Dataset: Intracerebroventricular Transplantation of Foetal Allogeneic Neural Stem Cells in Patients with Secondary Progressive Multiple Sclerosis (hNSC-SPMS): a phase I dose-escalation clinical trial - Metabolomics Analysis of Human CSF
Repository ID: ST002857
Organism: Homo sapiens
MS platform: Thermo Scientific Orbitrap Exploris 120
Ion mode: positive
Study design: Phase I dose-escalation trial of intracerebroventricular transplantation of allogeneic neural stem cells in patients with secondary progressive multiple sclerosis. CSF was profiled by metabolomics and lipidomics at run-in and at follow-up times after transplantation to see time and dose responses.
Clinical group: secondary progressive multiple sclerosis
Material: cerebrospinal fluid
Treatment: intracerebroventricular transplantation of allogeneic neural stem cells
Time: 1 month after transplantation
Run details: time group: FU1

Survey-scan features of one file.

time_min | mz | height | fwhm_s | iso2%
0.65 | 463.027 | 1.7e5 | 2 | -
0.65 | 83.022 | 1.6e5 | 5 | -
0.65 | 337.075 | 1.5e5 | 4 | -
0.65 | 177.061 | 1.5e5 | 2 | -
0.65 | 953.320 | 1.4e5 | 1 | -
0.65 | 734.349 | 1.3e5 | 1 | -
0.65 | 610.915 | 1.1e5 | 1 | -
0.65 | 152.947 | 1.0e5 | 2 | -
0.65 | 870.323 | 9.4e4 | 1 | -
0.65 | 270.978 | 7.1e5 | 2 | -
0.65 | 718.838 | 7.1e5 | 1 | -
0.65 | 161.128 | 6.7e5 | 3 | -
0.65 | 941.322 | 6.5e5 | 1 | -
0.65 | 786.825 | 6.5e5 | 1 | -
0.65 | 914.813 | 6.4e5 | 1 | -
0.65 | 601.384 | 6.3e5 | 1 | -
0.65 | 293.209 | 5.4e5 | 4 | -
0.65 | 174.938 | 5.4e5 | 2 | -
0.65 | 948.807 | 5.1e5 | 1 | -
0.65 | 185.042 | 4.8e5 | 4 | -
0.65 | 327.052 | 3.5e5 | 2 | -
0.65 | 745.347 | 3.4e5 | 1 | -
0.65 | 707.169 | 3.1e5 | 3 | -
0.65 | 381.298 | 3.0e5 | 4 | -
0.65 | 560.871 | 2.9e5 | 2 | -
0.65 | 106.951 | 2.7e5 | 1 | -
0.65 | 492.884 | 2.7e5 | 1 | -
0.65 | 922.800 | 2.7e5 | 1 | -
0.65 | 321.240 | 2.6e5 | 4 | -
0.65 | 178.059 | 2.5e5 | 4 | -
0.65 | 711.352 | 2.4e5 | 1 | -
0.65 | 406.953 | 2.2e5 | 1 | -
0.65 | 531.014 | 2.2e5 | 1 | -
0.65 | 319.224 | 1.8e5 | 3 | -
0.65 | 383.204 | 1.6e5 | 4 | -
0.65 | 493.202 | 1.4e5 | 2 | -
0.65 | 541.121 | 1.2e5 | 3 | -
0.65 | 240.967 | 1.1e5 | 1 | -
0.66 | 191.077 | 7.1e5 | 3 | -
0.66 | 411.094 | 4.1e5 | 4 | -
0.66 | 365.194 | 3.9e5 | 4 | -
0.66 | 244.924 | 3.8e5 | 1 | -
0.66 | 169.095 | 3.5e5 | 3 | -
0.66 | 146.165 | 2.6e5 | 4 | -
0.66 | 467.102 | 1.4e5 | 3 | -
0.66 | 287.070 | 4.0e5 | 1 | -
0.66 | 183.110 | 3.7e5 | 2 | -
0.66 | 179.090 | 3.3e5 | 1 | -
0.66 | 200.041 | 3.0e5 | 2 | -
0.66 | 355.058 | 2.8e5 | 2 | -
0.66 | 234.894 | 6.1e5 | 1 | -
0.66 | 278.875 | 4.0e5 | 1 | -
0.66 | 441.189 | 3.8e5 | 3 | -
0.66 | 235.057 | 3.6e5 | 1 | -
0.67 | 752.574 | 7.0e5 | 1 | -
0.67 | 454.749 | 6.5e5 | 1 | -
0.67 | 754.570 | 5.1e5 | 1 | -
0.67 | 150.932 | 5.0e5 | 1 | -
0.67 | 98.919 | 7.1e5 | 2 | -
0.67 | 458.697 | 6.8e5 | 1 | -
0.67 | 744.542 | 6.4e5 | 1 | -
0.67 | 224.865 | 6.4e5 | 1 | -
0.67 | 456.699 | 6.2e5 | 1 | -
0.67 | 282.824 | 5.9e5 | 1 | -
0.67 | 328.802 | 5.6e5 | 1 | -
0.67 | 340.782 | 5.2e5 | 1 | -
0.67 | 396.744 | 5.1e5 | 1 | -
0.67 | 280.826 | 5.1e5 | 1 | -
0.67 | 142.901 | 5.0e5 | 1 | -
0.67 | 504.675 | 4.4e5 | 1 | -
0.67 | 338.785 | 4.1e5 | 1 | -
0.67 | 524.687 | 3.4e5 | 1 | -
0.67 | 374.945 | 2.4e5 | 1 | -
0.67 | 112.896 | 2.2e5 | 1 | -
0.68 | 448.668 | 7.3e5 | 1 | -
0.68 | 270.798 | 6.9e5 | 2 | -
0.68 | 436.688 | 6.6e5 | 1 | -
0.68 | 552.605 | 6.5e5 | 1 | -
0.68 | 494.647 | 6.5e5 | 1 | -
0.68 | 446.671 | 6.4e5 | 1 | -
0.68 | 610.564 | 6.2e5 | 1 | -
0.68 | 664.529 | 6.1e5 | 1 | -
0.68 | 330.753 | 5.9e5 | 1 | -
0.68 | 316.986 | 5.5e5 | 1 | -
0.68 | 666.526 | 5.2e5 | 1 | -
0.68 | 544.617 | 5.0e5 | 1 | -
0.68 | 332.750 | 4.9e5 | 1 | -
0.68 | 506.626 | 4.8e5 | 1 | -
0.68 | 724.484 | 4.3e5 | 1 | -
0.68 | 564.585 | 4.2e5 | 1 | -
0.68 | 668.523 | 3.8e5 | 1 | -
0.68 | 722.487 | 3.8e5 | 1 | -
0.68 | 214.836 | 3.7e5 | 1 | -
0.68 | 212.839 | 3.4e5 | 1 | -
0.68 | 328.756 | 3.3e5 | 1 | -
0.68 | 508.623 | 3.3e5 | 1 | -
0.68 | 444.674 | 3.2e5 | 1 | -
0.68 | 562.588 | 3.1e5 | 1 | -
0.68 | 612.561 | 2.4e5 | 1 | -
0.68 | 602.576 | 2.1e5 | 1 | -
0.68 | 550.818 | 1.9e5 | 1 | -
0.68 | 718.659 | 1.9e5 | 1 | -
0.68 | 320.771 | 1.9e5 | 1 | -
0.68 | 432.903 | 1.8e5 | 2 | -
0.68 | 660.701 | 1.6e5 | 1 | -
0.68 | 150.014 | 1.2e5 | 2 | -
0.68 | 846.588 | 7.0e5 | 1 | -
0.68 | 502.875 | 6.8e5 | 1 | -
0.68 | 422.875 | 6.5e5 | 1 | -
0.68 | 728.674 | 6.5e5 | 1 | -
0.68 | 250.996 | 6.0e5 | 2 | -
0.68 | 540.789 | 6.0e5 | 1 | -
0.68 | 271.040 | 5.9e5 | 1 | -
0.68 | 542.786 | 5.7e5 | 1 | -
0.68 | 778.449 | 5.4e5 | 1 | -
0.68 | 480.833 | 5.2e5 | 1 | -
0.68 | 786.437 | 5.0e5 | 1 | -
0.68 | 328.999 | 5.0e5 | 1 | -
0.68 | 598.748 | 4.8e5 | 1 | -
0.68 | 484.828 | 4.8e5 | 2 | -
0.68 | 386.715 | 4.7e5 | 1 | -
0.68 | 504.629 | 4.6e5 | 1 | -
0.68 | 506.869 | 4.3e5 | 1 | -
0.68 | 600.745 | 4.2e5 | 1 | -
0.68 | 368.910 | 4.1e5 | 1 | -
0.68 | 842.594 | 4.0e5 | 1 | -
0.68 | 538.792 | 4.0e5 | 1 | -
0.68 | 378.729 | 4.0e5 | 1 | -
0.68 | 426.869 | 3.9e5 | 1 | -
0.68 | 185.032 | 3.8e5 | 1 | -
0.68 | 730.672 | 3.8e5 | 1 | -
0.68 | 784.636 | 3.5e5 | 1 | -
0.68 | 674.710 | 3.3e5 | 1 | -
0.68 | 566.582 | 3.1e5 | 2 | -
0.68 | 658.705 | 3.0e5 | 2 | -
0.68 | 800.414 | 2.9e5 | 1 | -
0.68 | 259.028 | 2.3e5 | 2 | -
0.68 | 602.742 | 2.3e5 | 1 | -
0.68 | 544.784 | 2.3e5 | 1 | -
0.68 | 802.411 | 1.8e5 | 1 | -
0.68 | 840.401 | 1.3e5 | 1 | -
0.68 | 310.952 | 1.3e5 | 1 | -
0.69 | 90.055 | 7.1e5 | 1 | -
0.69 | 120.066 | 7.0e5 | 1 | -
0.69 | 672.713 | 7.0e5 | 1 | -
0.69 | 844.591 | 6.7e5 | 1 | -
0.69 | 145.049 | 6.1e5 | 1 | -
0.69 | 550.805 | 6.1e5 | 1 | -
0.69 | 614.754 | 6.0e5 | 1 | -
0.69 | 786.633 | 6.0e5 | 1 | -
0.69 | 616.947 | 5.6e5 | 1 | -
0.69 | 164.029 | 5.5e5 | 1 | -
0.69 | 436.884 | 5.4e5 | 1 | -
0.69 | 788.631 | 5.1e5 | 1 | -
0.69 | 608.763 | 5.0e5 | 1 | -
0.69 | 434.887 | 4.9e5 | 1 | -
0.69 | 614.951 | 4.7e5 | 1 | -
0.69 | 848.585 | 4.3e5 | 1 | -
0.69 | 726.677 | 4.1e5 | 1 | -
0.69 | 556.795 | 3.9e5 | 1 | -
0.69 | 263.008 | 3.8e5 | 1 | -
0.69 | 790.628 | 2.8e5 | 1 | -
0.69 | 263.027 | 2.5e5 | 1 | -
0.69 | 156.042 | 1.5e5 | 1 | -
0.69 | 340.952 | 1.4e5 | 1 | -
0.69 | 499.033 | 7.0e5 | 1 | -
0.69 | 189.135 | 5.3e5 | 1 | -
0.69 | 332.095 | 5.0e5 | 2 | -
0.69 | 501.030 | 4.2e5 | 1 | -
0.69 | 231.145 | 3.5e5 | 1 | -
0.69 | 211.019 | 3.3e5 | 2 | -
0.69 | 429.062 | 2.7e5 | 1 | -
0.69 | 117.055 | 2.0e5 | 2 | -
0.69 | 163.060 | 1.8e5 | 2 | -
0.69 | 85.028 | 1.5e5 | 2 | -
0.70 | 176.041 | 7.0e5 | 1 | -
0.70 | 238.967 | 6.6e5 | 1 | -
0.70 | 127.039 | 4.8e5 | 67 | -
0.70 | 184.094 | 4.0e5 | 2 | -
0.70 | 133.074 | 3.5e5 | 1 | -
0.70 | 170.033 | 2.9e5 | 1 | -
0.70 | 310.113 | 2.9e5 | 2 | -
0.70 | 233.063 | 2.5e5 | 2 | -
0.70 | 162.998 | 1.7e5 | 2 | -
0.70 | 292.103 | 1.4e5 | 2 | -
0.70 | 187.058 | 6.3e5 | 2 | -
0.70 | 263.146 | 4.3e5 | 1 | -
0.70 | 146.118 | 4.0e5 | 1 | -
0.70 | 131.118 | 3.6e5 | 1 | -
0.70 | 245.136 | 3.5e5 | 1 | -
0.70 | 235.079 | 2.0e5 | 2 | -
0.71 | 244.079 | 6.9e5 | 2 | -
0.71 | 198.087 | 5.1e5 | 1 | -
0.71 | 417.061 | 5.1e5 | 1 | -
0.71 | 176.128 | 4.2e5 | 1 | -
0.71 | 111.055 | 2.7e5 | 1 | -
0.71 | 354.077 | 2.6e5 | 2 | -
0.71 | 129.055 | 1.7e5 | 1 | -
0.71 | 157.013 | 1.4e5 | 1 | -
0.71 | 190.071 | 1.1e5 | 1 | -
0.71 | 269.138 | 8.8e4 | 67 | -
0.71 | 245.077 | 7.3e5 | 1 | -
0.71 | 173.042 | 7.3e5 | 1 | -
0.71 | 148.043 | 6.1e5 | 1 | -
0.71 | 349.062 | 5.5e5 | 1 | -
0.71 | 158.118 | 5.4e5 | 1 | -
0.71 | 137.046 | 5.0e5 | 1 | -
0.71 | 186.112 | 4.7e5 | 1 | -
0.71 | 188.128 | 4.6e5 | 1 | -
0.71 | 172.133 | 4.5e5 | 1 | -
0.71 | 278.125 | 4.4e5 | 1 | -
0.71 | 274.092 | 4.4e5 | 1 | -
0.71 | 217.129 | 4.3e5 | 1 | -
0.71 | 153.041 | 4.3e5 | 1 | -
0.71 | 116.071 | 4.1e5 | 2 | -
0.71 | 189.073 | 4.0e5 | 1 | -
0.71 | 263.110 | 3.9e5 | 1 | -
0.71 | 257.074 | 3.5e5 | 1 | -
0.71 | 224.128 | 3.4e5 | 1 | -
0.71 | 256.093 | 3.4e5 | 1 | -
0.71 | 152.047 | 3.2e5 | 1 | -
0.71 | 246.091 | 3.2e5 | 1 | -
0.71 | 270.958 | 3.1e5 | 1 | -
0.71 | 233.113 | 3.0e5 | 1 | -
0.71 | 291.070 | 3.0e5 | 1 | -
0.71 | 153.066 | 2.9e5 | 1 | -
0.71 | 148.097 | 2.7e5 | 1 | -
0.71 | 144.982 | 2.7e5 | 1 | -
0.71 | 212.103 | 2.4e5 | 1 | -
0.71 | 138.055 | 2.4e5 | 1 | -
0.71 | 142.086 | 2.2e5 | 1 | -
0.71 | 148.982 | 2.2e5 | 1 | -
0.71 | 115.050 | 2.1e5 | 1 | -
0.71 | 102.128 | 2.0e5 | 1 | -
0.71 | 174.014 | 2.0e5 | 1 | -
0.71 | 167.056 | 2.0e5 | 2 | -
0.71 | 159.113 | 1.8e5 | 1 | -
0.71 | 173.078 | 1.7e5 | 1 | -
0.71 | 163.123 | 1.6e5 | 1 | -
0.71 | 125.071 | 1.6e5 | 1 | -
0.71 | 263.016 | 1.5e5 | 2 | -
0.71 | 174.112 | 1.5e5 | 1 | -
0.71 | 251.014 | 1.4e5 | 1 | -
0.71 | 193.097 | 1.4e5 | 2 | -
0.71 | 412.036 | 1.3e5 | 2 | -
0.71 | 106.050 | 1.3e5 | 2 | -
0.71 | 133.050 | 1.3e5 | 1 | -
0.71 | 113.035 | 1.3e5 | 1 | -
0.71 | 143.034 | 1.2e5 | 4 | -
0.71 | 186.076 | 1.2e5 | 2 | -
0.71 | 108.081 | 1.1e5 | 1 | -
0.71 | 180.102 | 9.3e4 | 2 | -
0.71 | 158.081 | 7.5e4 | 5 | -
0.71 | 152.071 | 7.2e4 | 2 | -
0.71 | 250.038 | 6.1e5 | 1 | -
0.71 | 242.982 | 3.6e5 | 1 | -
0.71 | 212.999 | 2.6e5 | 1 | -
0.71 | 94.065 | 2.6e5 | 1 | -
0.71 | 497.002 | 2.6e5 | 1 | -
0.71 | 128.071 | 1.7e5 | 5 | -
0.71 | 338.921 | 1.7e5 | 1 | -
0.71 | 146.081 | 1.7e5 | 2 | -
0.71 | 260.106 | 1.3e5 | 1 | -
0.71 | 326.967 | 1.3e5 | 1 | -
0.71 | 124.039 | 1.2e5 | 4 | -
0.71 | 150.998 | 1.2e5 | 1 | -
0.71 | 176.066 | 1.1e5 | 1 | -
0.71 | 212.043 | 1.1e5 | 2 | -
0.71 | 168.064 | 1.1e5 | 2 | -
0.71 | 79.021 | 1.0e5 | 1 | -
0.71 | 175.048 | 9.6e4 | 1 | -
0.71 | 277.032 | 8.4e4 | 1 | -
0.71 | 168.102 | 7.6e4 | 1 | -
0.71 | 260.053 | 6.2e4 | 2 | -
0.71 | 191.962 | 5.7e4 | 2 | -
0.71 | 235.206 | 5.7e4 | 8 | -
0.72 | 135.003 | 6.8e5 | 2 | -
0.72 | 132.987 | 6.0e5 | 1 | -
0.72 | 217.105 | 3.4e5 | 1 | -
0.72 | 426.218 | 2.3e5 | 2 | -
0.72 | 171.149 | 2.0e5 | 68 | -
0.72 | 256.263 | 1.4e5 | 68 | -
0.72 | 272.020 | 1.2e5 | 1 | -
0.72 | 126.055 | 1.1e5 | 7 | -
0.72 | 285.242 | 1.1e5 | 18 | -
0.72 | 151.035 | 9.9e4 | 11 | -
0.72 | 182.985 | 9.1e4 | 1 | -
0.72 | 113.964 | 8.0e4 | 1 | -
0.72 | 492.846 | 1.9e5 | 2 | -
0.72 | 210.050 | 1.7e5 | 2 | -
0.72 | 380.923 | 1.4e5 | 2 | -
0.72 | 96.922 | 1.4e5 | 2 | -
0.72 | 183.086 | 9.5e4 | 1 | -
0.72 | 233.982 | 7.6e4 | 1 | -
0.72 | 308.879 | 7.6e4 | 1 | -
0.72 | 373.025 | 7.6e4 | 1 | -
0.72 | 218.920 | 7.2e4 | 1 | -
0.72 | 308.955 | 6.5e4 | 2 | -
0.72 | 310.876 | 6.4e4 | 1 | -
0.72 | 175.090 | 6.2e4 | 67 | -
0.72 | 156.042 | 6.1e4 | 1 | -
0.72 | 265.998 | 6.0e4 | 2 | -
0.72 | 279.232 | 5.5e4 | 66 | -
0.72 | 264.852 | 5.2e4 | 2 | -
0.72 | 242.100 | 4.2e4 | 1 | -
0.73 | 445.120 | 5.5e5 | 68 | -
0.73 | 256.821 | 5.2e5 | 4 | -
0.73 | 378.925 | 3.8e5 | 2 | -
0.73 | 496.840 | 1.4e5 | 2 | -
0.73 | 170.118 | 1.3e5 | 4 | -
0.73 | 188.071 | 1.1e5 | 5 | -
0.73 | 441.188 | 6.7e4 | 2 | -
0.73 | 595.156 | 5.3e4 | 65 | -
0.73 | 405.107 | 5.2e4 | 13 | -
0.73 | 148.935 | 5.0e4 | 1 | -
0.73 | 265.023 | 5.0e4 | 2 | -
0.73 | 318.773 | 4.0e4 | 5 | -
0.73 | 296.925 | 3.9e4 | 2 | -
0.73 | 319.973 | 3.8e4 | 2 | -
0.73 | 254.824 | 4.0e5 | 4 | -
0.73 | 198.862 | 3.9e5 | 4 | -
0.73 | 196.865 | 3.8e5 | 4 | -
0.73 | 314.779 | 1.8e5 | 5 | -
0.73 | 374.735 | 1.6e5 | 4 | -
0.73 | 205.097 | 1.4e5 | 4 | -
0.73 | 312.782 | 1.2e5 | 5 | -
0.73 | 370.741 | 1.0e5 | 4 | -
0.73 | 200.859 | 1.0e5 | 4 | -
0.73 | 220.118 | 6.7e4 | 2 | -
0.73 | 434.691 | 5.8e4 | 5 | -
0.73 | 552.802 | 5.4e4 | 2 | -
0.73 | 498.837 | 5.3e4 | 2 | -
0.73 | 554.799 | 4.6e4 | 2 | -
0.74 | 138.906 | 2.9e5 | 5 | -
0.74 | 477.146 | 2.3e5 | 10 | -
0.74 | 372.738 | 1.7e5 | 4 | -
0.74 | 376.732 | 6.4e4 | 4 | -
0.74 | 260.815 | 4.7e4 | 5 | -
0.74 | 217.034 | 4.5e4 | 52 | -
0.74 | 491.162 | 4.1e4 | 5 | -
0.74 | 185.128 | 1.0e5 | 3 | -
0.74 | 430.697 | 9.3e4 | 5 | -
0.74 | 432.694 | 8.9e4 | 5 | -
0.74 | 594.158 | 8.0e4 | 67 | -
0.74 | 488.655 | 4.6e4 | 5 | -
0.74 | 669.175 | 4.3e4 | 15 | -
0.75 | 316.776 | 1.2e5 | 5 | -
0.75 | 446.120 | 1.8e5 | 68 | -
0.75 | 582.208 | 6.8e4 | 4 | -
0.75 | 490.652 | 5.2e4 | 5 | -
0.76 | 170.970 | 4.6e4 | 4 | -
0.76 | 428.700 | 4.2e4 | 5 | -
0.76 | 205.064 | 5.2e4 | 4 | -
0.79 | 99.014 | 5.0e4 | 2 | -
0.79 | 318.936 | 4.1e4 | 3 | -
0.79 | 110.522 | 4.1e4 | 2 | -
0.79 | 236.998 | 6.6e5 | 4 | -
0.79 | 258.980 | 3.1e5 | 4 | -
0.79 | 316.939 | 1.3e5 | 4 | -
0.79 | 176.952 | 3.8e4 | 9 | -
0.80 | 324.735 | 4.2e4 | 6 | -
0.80 | 90.008 | 3.8e4 | 4 | -
0.80 | 172.956 | 5.9e5 | 9 | 32
0.80 | 206.820 | 3.8e4 | 6 | -
0.80 | 149.940 | 9.3e4 | 11 | -
0.80 | 175.955 | 7.2e4 | 7 | -
0.80 | 208.818 | 4.6e4 | 6 | -
0.80 | 203.975 | 4.1e4 | 8 | -
0.80 | 170.961 | 4.0e4 | 10 | -
0.81 | 131.930 | 1.2e5 | 10 | -
0.82 | 110.522 | 7.8e4 | 2 | -
0.82 | 82.537 | 6.8e5 | 6 | -
0.82 | 94.045 | 2.2e5 | 4 | -
0.82 | 102.034 | 1.5e5 | 4 | -
0.82 | 212.043 | 8.7e4 | 7 | -
0.82 | 134.039 | 5.5e4 | 4 | -
0.82 | 108.015 | 4.9e4 | 4 | -
0.82 | 145.990 | 4.8e4 | 5 | -
0.82 | 167.013 | 4.0e4 | 8 | -
0.82 | 109.522 | 3.8e4 | 4 | -
0.83 | 105.520 | 1.1e5 | 4 | -
0.83 | 127.979 | 9.2e4 | 4 | -
0.84 | 182.029 | 6.2e4 | 4 | -
0.84 | 186.009 | 6.2e4 | 5 | -
0.84 | 106.520 | 5.4e4 | 4 | -
0.84 | 168.983 | 5.2e4 | 5 | -
0.84 | 109.023 | 5.0e4 | 5 | -
0.84 | 177.008 | 5.1e4 | 4 | -
0.84 | 83.536 | 7.5e4 | 5 | -
0.84 | 158.998 | 5.2e4 | 4 | -
0.84 | 102.553 | 4.0e4 | 5 | -
0.85 | 110.522 | 6.7e4 | 3 | -
0.85 | 90.008 | 9.0e4 | 2 | -
0.85 | 214.004 | 8.4e4 | 5 | -
0.85 | 140.996 | 5.0e4 | 19 | -
0.85 | 83.039 | 4.0e4 | 6 | -
0.86 | 71.029 | 6.4e4 | 11 | -
0.86 | 149.956 | 5.7e4 | 3 | -
0.87 | 99.014 | 2.2e5 | 7 | -
0.87 | 126.972 | 1.6e5 | 5 | -
